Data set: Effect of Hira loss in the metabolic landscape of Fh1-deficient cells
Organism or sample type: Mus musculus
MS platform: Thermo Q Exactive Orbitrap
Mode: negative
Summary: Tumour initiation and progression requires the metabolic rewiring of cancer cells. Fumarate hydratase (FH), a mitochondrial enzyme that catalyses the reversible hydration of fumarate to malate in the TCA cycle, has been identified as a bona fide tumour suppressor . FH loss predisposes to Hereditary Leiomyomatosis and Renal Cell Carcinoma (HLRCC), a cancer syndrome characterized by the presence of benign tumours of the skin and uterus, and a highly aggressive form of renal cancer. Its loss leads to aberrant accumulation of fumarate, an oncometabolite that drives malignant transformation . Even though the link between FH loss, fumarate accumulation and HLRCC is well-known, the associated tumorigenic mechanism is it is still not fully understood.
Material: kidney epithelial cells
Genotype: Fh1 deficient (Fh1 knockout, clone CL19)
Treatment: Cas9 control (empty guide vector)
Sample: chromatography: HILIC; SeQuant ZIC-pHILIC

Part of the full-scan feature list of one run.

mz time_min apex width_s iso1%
116.929 14.99 1.5e6 67 -
166.055 15.01 4.3e6 26 -
173.105 15.05 5.3e6 13 7
101.061 15.11 2.0e6 11 -
112.937 15.17 2.5e6 8 -
101.061 15.22 1.8e6 6 -
139.007 15.38 3.1e6 122 -
101.061 15.46 1.9e6 14 -
166.055 15.48 4.2e6 18 -
252.925 15.54 1.6e6 109 -
93.035 15.54 1.0e6 11 -
116.929 15.56 1.5e6 80 -
91.022 15.58 1.8e6 97 -
191.020 15.59 1.2e7 123 -
170.997 15.59 2.5e6 102 -
89.024 15.81 1.4e6 418 -
101.061 15.83 2.0e6 40 -
166.055 15.95 4.5e6 62 -
238.892 16.06 1.3e6 14 -
101.061 16.20 1.8e6 22 -
318.859 16.20 1.5e6 12 -
94.981 16.32 4.0e6 96 -
94.981 16.40 4.3e6 7 -
172.958 16.53 2.6e6 26 -
94.981 16.55 4.5e6 7 -
100.986 16.59 2.4e6 4 -
94.981 16.65 3.9e6 6 -
101.061 16.69 1.9e6 36 -
202.953 16.79 2.3e6 15 -
96.988 16.79 2.2e6 16 -
343.897 16.79 1.3e6 14 -
228.932 16.81 1.2e8 15 3
162.960 16.81 1.2e8 15 1
334.897 16.81 6.9e7 13 4
122.968 16.81 4.3e7 17 1
440.862 16.81 2.9e7 13 5
140.978 16.81 1.6e7 15 -
665.781 16.81 4.1e6 9 12
293.921 16.81 4.0e6 14 12
253.928 16.81 2.9e6 16 -
